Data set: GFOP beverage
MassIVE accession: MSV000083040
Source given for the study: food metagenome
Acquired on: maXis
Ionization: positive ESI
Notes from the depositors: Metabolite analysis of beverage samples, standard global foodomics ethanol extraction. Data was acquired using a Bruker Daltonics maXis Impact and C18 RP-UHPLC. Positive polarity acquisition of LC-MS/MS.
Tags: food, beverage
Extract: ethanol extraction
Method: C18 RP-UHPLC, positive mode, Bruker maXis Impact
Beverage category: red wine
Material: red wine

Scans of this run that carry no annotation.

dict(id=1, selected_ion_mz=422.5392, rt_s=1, msms=[(131.0007,66),(149.0125,100),(167.0206,42),(307.4952,21),(317.4969,18),(376.5147,22)])

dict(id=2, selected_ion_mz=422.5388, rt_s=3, msms=[(131.0015,100),(149.0121,88),(180.9825,25),(393.9692,23)])

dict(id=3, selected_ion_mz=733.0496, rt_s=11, msms=[(115.0335,10),(131.0026,28),(149.0117,30),(167.0230,18),(377.0146,38),(602.0196,10),(622.0276,100),(623.0272,19),(644.0117,65),(645.0050,7)])

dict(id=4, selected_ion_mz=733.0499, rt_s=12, msms=[(115.0353,6),(131.0003,32),(149.0117,35),(167.0222,21),(377.0149,21),(602.0272,13),(622.0298,100),(623.0306,17),(644.0117,36),(645.0175,7)])

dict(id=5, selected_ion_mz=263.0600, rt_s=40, msms=[(91.0057,13),(105.0028,28),(114.0073,100),(126.0066,20),(128.0223,16),(128.9860,15),(131.0008,15),(140.0042,57),(149.0087,17),(154.0200,22),(156.0473,28),(172.9765,14),(177.0065,19),(182.0348,21),(190.9853,21),(191.0228,14),(208.9965,18),(237.0275,13)])

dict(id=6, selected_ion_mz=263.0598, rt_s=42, msms=[(91.0061,19),(95.9997,9),(100.0095,19),(105.0004,14),(114.0071,100),(117.0016,11),(126.0070,37),(128.0215,35),(140.0034,47),(149.0107,15),(154.0193,52),(156.0477,26),(168.0175,15),(172.9731,12),(182.0312,14),(190.9863,21),(191.0215,15),(208.9953,19)])

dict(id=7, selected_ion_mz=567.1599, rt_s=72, msms=[(187.0270,11),(205.0359,23),(215.0250,16),(233.0338,50),(251.0435,100),(269.0557,12),(275.0447,14),(293.0533,23),(329.0885,18),(331.0726,13),(345.0480,16),(347.1004,23),(349.0793,37),(350.0823,8),(363.0578,27),(373.0799,19),(391.0929,73),(392.0981,14)])

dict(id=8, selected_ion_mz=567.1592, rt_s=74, msms=[(205.0376,22),(215.0222,17),(231.0560,9),(233.0335,59),(251.0439,100),(269.0547,9),(275.0454,11),(293.0546,18),(301.0647,8),(317.0546,10),(329.0910,15),(345.0497,13),(347.0990,15),(349.0793,29),(363.0609,19),(373.0829,16),(391.0920,69),(392.0935,10)])

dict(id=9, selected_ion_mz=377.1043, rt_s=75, msms=[(137.0590,4),(140.0454,2),(153.0527,2),(158.0811,2),(187.1094,2),(191.0489,8),(199.0576,100),(200.0621,10),(201.0634,3),(213.0772,3),(219.1182,3),(233.1329,6),(241.1017,2),(259.1123,16),(260.1163,3),(285.0879,2),(289.0329,3),(375.1242,2)])

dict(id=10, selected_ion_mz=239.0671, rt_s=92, msms=[(97.0040,30),(101.0230,76),(103.0058,29),(106.0092,43),(110.9755,46),(115.0135,95),(121.0156,47),(128.9852,62),(147.0114,100),(156.0172,87),(156.9812,69),(161.0276,33),(165.0062,30),(174.9912,100),(185.0114,34),(193.0015,93),(203.0219,48),(221.0326,99)])

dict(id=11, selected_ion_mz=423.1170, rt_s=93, msms=[(131.0010,4),(149.0109,5),(156.9818,3),(174.9906,4),(185.0115,22),(193.0016,3),(203.0230,49),(204.0251,3),(221.0326,100),(222.0372,6),(231.0174,3),(239.0430,17),(249.0287,9),(267.0362,3),(277.0595,78),(278.0651,6),(331.0715,7),(349.0812,6)])

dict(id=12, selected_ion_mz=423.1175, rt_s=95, msms=[(131.0001,4),(149.0111,8),(156.9825,4),(167.0223,4),(174.9898,3),(185.0119,21),(193.0004,4),(203.0219,60),(204.0276,4),(221.0327,100),(222.0371,9),(239.0429,18),(249.0263,9),(277.0589,89),(278.0620,7),(295.0690,4),(331.0691,8),(349.0789,4)])

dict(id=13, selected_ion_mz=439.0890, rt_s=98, msms=[(146.9733,13),(164.9832,100),(175.0048,30),(191.0273,11),(192.0075,14),(193.0155,57),(218.9963,21),(219.0345,12),(230.1422,10),(232.0040,20),(246.9907,40),(249.0407,20),(291.0435,12),(293.0322,73),(294.0338,11),(296.1134,10),(311.0441,18),(347.0437,14)])

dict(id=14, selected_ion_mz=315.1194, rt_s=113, msms=[(72.0796,4),(86.0941,5),(105.0336,26),(149.0068,3),(149.0588,100),(150.0593,8),(151.0375,3),(163.0408,3),(165.0460,4),(169.0464,14),(171.0987,12),(171.1525,4),(173.1227,3),(221.0363,4)])

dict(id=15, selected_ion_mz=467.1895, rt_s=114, msms=[(131.0007,6),(136.0793,5),(163.0390,6),(221.0312,7),(243.0850,27),(244.0858,12),(247.1615,5),(259.0549,8),(287.0527,5),(315.0755,6),(449.1755,5),(467.1909,100)])

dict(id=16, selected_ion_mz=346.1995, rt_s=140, msms=[(119.0499,9),(125.0556,10),(143.1194,9),(147.0440,100),(148.0449,13),(153.0523,21),(154.0651,12),(158.0813,14),(163.0735,6),(176.0878,6),(177.0612,7),(185.0806,18),(186.1247,12),(200.1265,9),(312.1463,6)])

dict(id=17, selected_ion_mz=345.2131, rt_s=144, msms=[(105.0330,16),(119.0485,16),(125.0578,7),(127.0833,8),(141.1019,12),(143.1174,7),(147.0439,100),(148.0514,7),(153.0573,22),(154.0645,13),(158.0790,8),(163.0750,20),(169.0986,9),(176.0904,7),(185.0804,43),(186.1224,15),(201.1267,10),(291.0860,8)])

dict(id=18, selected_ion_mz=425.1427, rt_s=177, msms=[(86.0974,9),(116.0692,6),(131.0009,5),(147.0432,14),(149.0105,8),(182.1243,4),(200.1278,5),(203.0248,5),(207.1122,6),(213.1253,9),(221.0303,11),(230.1374,11),(263.1302,6),(264.1223,7),(274.1670,8),(277.0572,8),(387.2086,5),(425.1434,100)])

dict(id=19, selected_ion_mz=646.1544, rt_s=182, msms=[(158.0797,17),(173.0920,100),(174.0952,12),(192.9972,12),(195.0099,12),(199.0711,21),(236.0400,10),(239.1014,13),(264.0330,29),(316.1194,11),(326.0991,10),(337.1053,17),(369.0285,10),(386.0536,15),(393.0739,14),(478.1557,11),(543.0929,27),(646.1567,12)])

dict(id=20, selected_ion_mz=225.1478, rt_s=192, msms=[(95.0476,5),(119.0499,9),(121.0619,7),(130.0676,8),(142.0331,9),(144.0793,7),(154.0672,26),(181.0755,100),(182.0765,7),(199.0867,89),(200.0833,6)])

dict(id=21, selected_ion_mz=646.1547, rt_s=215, msms=[(145.0606,100),(146.0639,6),(179.0111,5),(194.0267,6),(195.0128,13),(199.0726,7),(207.0116,7),(211.0711,16),(219.0092,4),(236.0393,7),(264.0309,18),(265.0380,4),(319.0437,7),(322.0397,4),(393.0813,7),(517.1088,5),(571.1263,7),(646.1486,9)])

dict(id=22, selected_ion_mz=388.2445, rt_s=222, msms=[(86.0956,27),(87.0986,5),(107.0468,5),(116.0715,7),(119.0487,4),(135.0415,17),(149.0966,4),(162.0768,14),(163.1072,4),(183.0797,6),(197.1297,4),(199.1804,14),(211.0767,5),(227.0688,4),(229.0855,100),(230.0880,8),(235.0755,9),(239.0716,4)])

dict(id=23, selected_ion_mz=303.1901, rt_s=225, msms=[(84.0456,24),(112.0383,19),(130.0850,50),(136.0765,19),(149.0243,16),(158.0807,39),(191.0306,22),(201.0172,22),(204.1237,28),(219.0257,13),(229.0107,25),(231.0279,21),(241.0135,13),(247.0237,27),(257.0078,99),(275.0176,100),(276.0243,15),(285.0032,65)])

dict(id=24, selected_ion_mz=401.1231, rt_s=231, msms=[(181.0493,28),(235.0582,7),(236.0682,9),(251.0917,100),(252.0934,16),(253.0946,7),(266.0573,11),(281.0808,6),(285.0777,7),(299.0558,7),(300.0593,7),(302.0769,7),(309.0733,8),(315.0881,36),(316.0897,11),(325.0713,15),(326.0764,10),(340.0967,9)])

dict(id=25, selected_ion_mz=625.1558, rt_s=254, msms=[(463.1024,18),(464.1061,5),(475.9934,2),(477.9896,4),(540.0063,11),(558.0165,4),(622.0289,100),(623.0314,21)])

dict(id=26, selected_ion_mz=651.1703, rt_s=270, msms=[(147.0458,2),(337.1051,13),(338.1066,2),(447.1077,100),(448.1119,28),(449.1090,4),(651.1715,7)])

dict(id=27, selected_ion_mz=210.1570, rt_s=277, msms=[(89.0387,25),(105.0435,7),(107.0507,7),(117.0328,47),(135.0441,100),(136.0477,16),(145.0277,41),(163.0387,98),(164.0426,19),(166.0159,4),(167.0716,4)])

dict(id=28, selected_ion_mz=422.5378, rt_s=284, msms=[(131.0003,53),(137.0143,24),(149.0093,100),(167.0244,46),(263.0829,59),(277.0614,23),(281.0902,47)])

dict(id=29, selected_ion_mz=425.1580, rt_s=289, msms=[(120.0855,43),(131.0027,97),(149.0122,100),(167.0222,82),(193.0969,54),(221.0398,64),(277.0609,57)])

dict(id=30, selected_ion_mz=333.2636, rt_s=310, msms=[(81.0691,4),(95.0851,5),(105.0332,25),(106.0369,3),(109.1002,5),(149.0593,100),(149.1325,3),(150.0618,13),(151.0078,3)])

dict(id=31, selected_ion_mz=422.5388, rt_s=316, msms=[(112.9909,18),(131.0016,100),(132.0032,18),(135.0012,18),(149.0101,91),(167.0246,29),(185.0120,17),(203.0249,29),(223.0523,17),(277.0614,28),(331.9507,18),(353.9609,19),(413.9777,23)])

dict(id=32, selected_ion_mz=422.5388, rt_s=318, msms=[(98.9745,20),(131.0019,81),(132.0054,16),(149.0121,100),(167.0179,36),(221.0326,38),(393.9715,25),(413.9796,14),(415.9680,13)])

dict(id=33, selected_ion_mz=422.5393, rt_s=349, msms=[(98.9741,23),(131.0021,99),(149.0121,100),(167.0208,78),(203.0239,20),(221.0343,24),(277.0603,27),(377.0233,15),(415.9807,18)])

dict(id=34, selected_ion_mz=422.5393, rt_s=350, msms=[(98.9737,14),(116.9862,12),(131.0013,64),(134.9997,9),(149.0130,100),(167.0201,47),(221.0316,26),(277.0667,10),(331.9540,9),(413.9787,11),(415.9744,12)])

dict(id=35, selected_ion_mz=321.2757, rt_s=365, msms=[(127.0730,5),(130.9970,4),(139.0721,9),(149.0145,3),(209.1505,100),(210.1518,13),(321.2770,14)])

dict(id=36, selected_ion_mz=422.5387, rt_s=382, msms=[(56.9700,11),(98.9746,11),(112.9894,10),(131.0005,88),(149.0108,100),(167.0217,36),(203.0202,14),(393.9688,11)])

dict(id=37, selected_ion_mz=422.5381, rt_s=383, msms=[(98.9757,16),(112.9896,13),(131.0005,100),(149.0105,80),(167.0240,31),(221.0370,11)])

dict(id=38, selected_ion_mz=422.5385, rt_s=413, msms=[(98.9742,9),(131.0008,88),(149.0123,100),(167.0215,34),(221.0332,12),(393.9719,10)])

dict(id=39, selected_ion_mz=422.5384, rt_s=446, msms=[(98.9755,18),(119.0029,14),(131.0005,60),(149.0121,100),(167.0213,48),(180.9934,13),(223.0466,16),(269.9377,18),(393.9738,27)])

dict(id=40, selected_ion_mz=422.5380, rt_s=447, msms=[(119.0007,15),(131.0017,100),(149.0112,72),(150.0165,16),(167.0215,46),(287.9488,16),(393.9644,15)])

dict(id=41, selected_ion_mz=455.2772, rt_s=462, msms=[(149.0117,4),(455.2774,100)])

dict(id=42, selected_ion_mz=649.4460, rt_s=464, msms=[(337.1052,38),(338.1061,6),(649.4498,100)])

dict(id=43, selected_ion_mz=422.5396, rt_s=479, msms=[(131.0026,56),(149.0114,100),(167.0228,48),(413.9791,14)])

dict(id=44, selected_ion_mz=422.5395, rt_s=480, msms=[(131.0011,74),(149.0123,100),(167.0228,39),(276.4867,13),(297.4899,26),(298.4841,15),(317.4962,14),(376.5127,40)])

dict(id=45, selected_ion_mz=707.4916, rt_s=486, msms=[(365.1431,4),(707.4922,100)])

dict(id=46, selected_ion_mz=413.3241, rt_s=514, msms=[(410.4728,11),(411.4667,2),(413.3235,100)])

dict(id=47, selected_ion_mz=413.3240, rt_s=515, msms=[(410.4722,14),(411.4459,5),(413.3244,100)])

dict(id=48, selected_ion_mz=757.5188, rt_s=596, msms=[(184.0742,10),(621.4156,5),(755.4514,4),(757.5186,100)])

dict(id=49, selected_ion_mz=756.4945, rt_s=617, msms=[(184.0734,4),(337.0933,5),(475.2942,6),(733.4817,6),(733.9860,4),(756.4916,100)])

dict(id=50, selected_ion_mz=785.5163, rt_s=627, msms=[(184.0726,68),(190.9003,7),(203.0508,4),(284.8120,4),(417.2549,5),(475.2956,5),(762.5013,6),(763.0129,5),(785.5099,100)])

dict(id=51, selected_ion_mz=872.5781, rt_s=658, msms=[(87.0464,2),(190.9003,6),(200.1209,3),(203.0564,2),(365.1097,7),(417.2512,4),(475.2916,4),(476.2880,2),(533.3289,3),(649.4095,4),(707.4458,3),(850.0609,2),(870.0982,4),(872.5757,100)])

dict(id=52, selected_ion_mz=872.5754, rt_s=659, msms=[(87.0442,5),(161.0877,3),(190.9023,12),(200.1241,4),(203.0570,4),(337.0869,3),(365.1060,4),(365.1400,4),(417.2487,5),(475.2791,5),(533.3337,4),(591.3745,5),(649.4194,3),(823.5436,4),(872.5770,100)])

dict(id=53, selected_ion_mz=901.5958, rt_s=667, msms=[(175.1331,2),(190.9034,2),(200.1226,3),(337.1085,2),(359.2050,3),(417.2480,5),(475.2881,5),(533.3292,3),(591.3710,2),(649.4189,5),(707.4534,3),(765.5010,3),(766.5017,2),(899.1190,3),(899.6199,3),(901.5976,100)])

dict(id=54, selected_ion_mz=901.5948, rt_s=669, msms=[(87.0432,3),(190.9040,2),(200.1221,3),(206.1403,2),(231.0824,2),(337.1077,3),(417.2427,4),(475.2686,3),(475.2920,4),(533.3295,4),(591.3732,3),(649.4205,4),(650.4138,2),(707.4590,4),(823.5494,2),(899.1174,2),(899.6387,3),(901.5962,100)])

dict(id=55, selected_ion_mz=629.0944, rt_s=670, msms=[(158.9632,4),(190.9003,6),(380.2539,4),(467.3124,5),(496.3344,7),(629.0914,100)])

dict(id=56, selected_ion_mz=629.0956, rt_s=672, msms=[(190.9001,4),(380.2434,4),(505.3393,4),(621.4192,4),(629.0928,100)])

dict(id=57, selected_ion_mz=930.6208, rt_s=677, msms=[(87.0454,3),(115.0763,4),(190.9035,3),(200.1184,3),(337.1018,3),(365.1078,4),(475.2839,3),(533.3165,4),(534.3217,3),(591.3691,5),(592.3831,3),(649.4171,4),(707.4658,4),(765.4987,5),(823.5360,4),(881.5771,5),(928.6422,4),(930.6199,100)])

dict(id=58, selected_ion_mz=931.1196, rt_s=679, msms=[(99.0809,3),(200.1212,3),(417.2439,4),(475.2782,3),(533.3287,4),(591.3685,6),(649.4156,6),(707.4495,6),(765.4877,5),(823.5545,2),(881.5991,3),(928.1355,3),(928.6402,5),(931.1179,100)])

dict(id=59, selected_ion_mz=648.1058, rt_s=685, msms=[(132.9894,4),(176.0677,4),(337.1038,79),(338.1066,16),(447.2932,5),(621.4327,5),(648.1076,100)])

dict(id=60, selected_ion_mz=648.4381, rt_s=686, msms=[(233.1803,3),(337.1042,72),(338.1060,12),(423.2710,3),(563.3762,6),(648.4397,100)])

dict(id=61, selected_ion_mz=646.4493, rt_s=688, msms=[(117.0902,14),(135.0040,14),(337.1059,100),(371.2398,11),(409.7709,13),(448.2952,11),(467.3215,13),(563.3672,22),(632.4256,15)])

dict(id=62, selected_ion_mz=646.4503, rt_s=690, msms=[(206.1399,12),(337.1049,100),(409.2659,12),(447.2938,17),(467.3172,15),(475.2822,13),(563.3785,15),(632.4286,21),(632.7524,21)])

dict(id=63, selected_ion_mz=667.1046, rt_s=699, msms=[(87.0432,4),(158.9646,5),(311.2983,5),(337.0992,5),(365.1067,4),(365.2238,4),(417.2465,7),(464.5159,6),(475.2814,4),(481.3077,5),(649.4111,5),(651.4453,5),(651.7735,11),(667.1054,100)])

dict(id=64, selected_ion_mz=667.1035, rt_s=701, msms=[(87.0442,6),(135.0010,7),(207.0223,4),(284.8138,4),(311.2939,5),(359.2040,6),(389.2611,4),(409.2645,4),(417.2437,6),(464.5255,4),(467.3132,4),(533.3428,5),(591.3608,4),(649.4161,4),(651.4407,13),(651.7686,6),(652.1098,4),(667.1042,100)])

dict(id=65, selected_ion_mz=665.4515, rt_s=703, msms=[(99.0825,43),(135.0032,81),(158.9620,93),(311.2935,48),(380.2457,49),(394.2468,64),(409.2692,54),(438.2621,46),(475.2901,68),(481.3072,54),(505.3278,46),(510.3362,42),(563.3789,41),(649.4036,41),(651.4186,48),(651.7709,100),(652.1112,58)])

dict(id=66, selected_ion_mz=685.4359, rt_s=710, msms=[(685.4362,100),(685.6136,1)])

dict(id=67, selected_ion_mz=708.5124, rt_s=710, msms=[(203.0514,11),(337.1065,6),(365.1365,17),(439.2061,9),(495.2660,55),(496.2689,21),(551.3285,89),(552.3357,44),(553.3375,8),(607.3929,100),(608.3947,45),(609.3987,9),(663.3842,6),(663.4537,85),(664.4612,47),(665.4511,8),(705.4676,6),(705.8020,7)])

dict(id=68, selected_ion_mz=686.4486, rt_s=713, msms=[(135.0004,3),(203.0517,3),(337.1080,4),(423.2657,6),(533.3299,5),(597.3891,3),(670.7849,4),(671.1086,7),(671.4420,3),(683.4387,7),(686.4503,100)])

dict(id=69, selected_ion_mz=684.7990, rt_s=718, msms=[(87.0439,50),(337.1018,51),(394.2325,47),(409.2691,49),(438.2963,51),(452.2868,51),(475.2911,43),(533.3304,45),(559.5206,53),(560.5248,56),(591.3701,50),(670.7802,100),(671.1223,57),(671.4514,49)])

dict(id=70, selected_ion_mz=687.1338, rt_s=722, msms=[(135.0023,6),(337.1022,3),(438.2658,3),(496.3190,3),(671.1251,5),(671.4478,3),(671.7807,3),(685.4382,24),(687.1351,100)])

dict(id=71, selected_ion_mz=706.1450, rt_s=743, msms=[(226.9563,6),(365.1342,22),(706.1478,100)])

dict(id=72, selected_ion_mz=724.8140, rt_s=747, msms=[(423.2602,11),(475.2816,10),(481.3037,8),(649.4113,9),(685.4188,17),(707.4534,14),(724.8136,100)])

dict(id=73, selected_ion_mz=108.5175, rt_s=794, msms=[(57.9383,69),(87.0035,26),(88.0051,32),(96.0071,18),(97.0089,100),(99.9457,27),(101.9482,62),(102.9540,27)])

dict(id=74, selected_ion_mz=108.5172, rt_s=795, msms=[(57.9372,72),(72.9363,18),(88.0040,39),(90.9462,78),(97.0094,80),(99.9477,100),(101.9473,19),(102.9557,22),(106.0143,29)])
